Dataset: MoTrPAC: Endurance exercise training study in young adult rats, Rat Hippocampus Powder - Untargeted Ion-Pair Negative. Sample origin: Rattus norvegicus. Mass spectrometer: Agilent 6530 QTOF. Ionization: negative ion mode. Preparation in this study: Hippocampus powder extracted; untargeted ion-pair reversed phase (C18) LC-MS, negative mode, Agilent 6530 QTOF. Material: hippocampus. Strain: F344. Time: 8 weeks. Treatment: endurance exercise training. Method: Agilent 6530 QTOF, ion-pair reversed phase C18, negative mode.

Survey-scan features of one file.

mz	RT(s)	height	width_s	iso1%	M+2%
772.360	915	1.0e3	7	-	-
1084.617	915	9.7e2	4	-	-
684.409	916	3.5e3	6	33	-
389.309	916	3.1e3	27	-	-
613.288	916	2.7e3	5	-	-
707.210	916	2.2e3	3	-	-
610.314	916	1.9e3	4	-	-
792.189	916	1.5e3	4	-	-
526.459	916	1.1e3	7	-	-
634.362	916	1.0e3	7	-	-
877.166	916	1.0e3	6	-	-
460.286	916	9.6e2	7	-	-
1126.611	916	9.2e2	12	-	-
534.282	917	3.8e3	7	-	-
1019.650	917	2.8e3	7	60	-
622.233	917	2.1e3	6	-	-
1041.632	917	1.9e3	7	49	-
1160.670	917	1.6e3	14	-	-
1117.569	917	1.5e3	8	43	-
720.404	917	1.4e3	14	-	-
616.285	917	1.3e3	6	-	-
1026.318	917	1.3e3	7	-	-
956.659	917	1.1e3	6	-	-
561.356	917	1.0e3	55	-	-
1157.698	917	9.4e2	4	-	-
718.353	918	4.0e3	10	63	-
630.378	918	3.1e3	5	-	-
1032.588	918	3.0e3	6	61	-
809.279	918	2.6e3	10	-	-
1076.696	918	2.5e3	6	-	-
528.474	918	2.2e3	19	27	-
1023.645	918	2.2e3	6	71	29
970.135	918	2.2e3	5	-	-
605.481	918	2.0e3	6	-	-
820.518	918	1.7e3	8	45	-
806.498	918	1.6e3	11	77	52
891.283	918	1.2e3	8	-	-
888.303	918	1.1e3	12	-	-
823.614	918	9.8e2	14	-	-
790.593	918	9.3e2	12	-	-
1131.680	919	3.5e3	6	45	-
227.201	919	3.3e3	5	-	-
540.334	919	3.0e3	6	31	-
950.387	919	2.6e3	7	59	31
803.329	919	2.4e3	7	34	-
141.017	919	1.3e3	14	-	-
800.354	919	1.2e3	9	-	-
885.333	919	9.9e2	10	-	-
531.308	919	9.3e2	7	-	-
1067.649	920	3.0e3	6	52	-
806.305	920	2.4e3	10	40	-
312.178	920	1.9e3	6	-	-
570.337	920	1.5e3	18	-	-
381.246	920	1.2e3	11	-	-
982.672	920	1.1e3	7	86	-
894.256	920	1.0e3	9	-	-
441.206	920	1.0e3	4	-	-
625.312	920	9.2e2	4	-	-
1152.162	921	4.0e3	16	39	-
461.291	921	3.4e3	12	-	-
1045.666	921	3.3e3	7	71	23
544.281	921	2.1e3	17	-	-
1152.626	921	1.7e3	7	52	-
321.211	921	1.2e3	8	-	-
472.232	921	1.1e3	10	-	-
624.315	921	1.1e3	5	-	-
1052.336	921	1.1e3	13	69	-
309.205	921	1.1e3	6	-	-
792.486	921	1.0e3	9	-	-
827.249	921	1.0e3	8	-	-
487.338	921	1.0e3	11	-	-
572.317	922	3.8e3	10	41	-
644.307	922	2.5e3	8	-	-
484.365	922	2.0e3	8	46	-
569.340	922	1.9e3	8	-	-
742.275	922	1.6e3	8	-	-
506.289	922	1.2e3	8	-	-
487.343	922	1.0e3	10	-	-
699.382	922	9.7e2	6	-	-
1058.604	923	2.8e3	7	51	-
1143.580	923	1.5e3	5	67	-
421.237	923	1.4e3	6	-	-
1023.484	923	9.7e2	17	-	-
733.226	924	2.5e3	9	-	-
818.204	924	2.2e3	7	-	-
903.182	924	1.3e3	6	-	-
988.160	924	1.2e3	9	-	-
1077.699	924	1.1e3	5	-	-
1071.679	924	1.1e3	8	72	-
567.352	924	9.8e2	10	-	-
1157.698	924	9.3e2	4	-	-
1075.692	925	4.0e3	7	-	-
999.641	925	3.8e3	6	69	22
529.314	925	3.3e3	7	-	-
744.369	925	1.9e3	8	-	-
566.362	925	1.8e3	11	-	-
1084.619	925	1.8e3	6	80	-
748.551	925	1.3e3	9	-	-
698.264	925	1.2e3	10	-	-
645.273	925	1.2e3	7	-	-
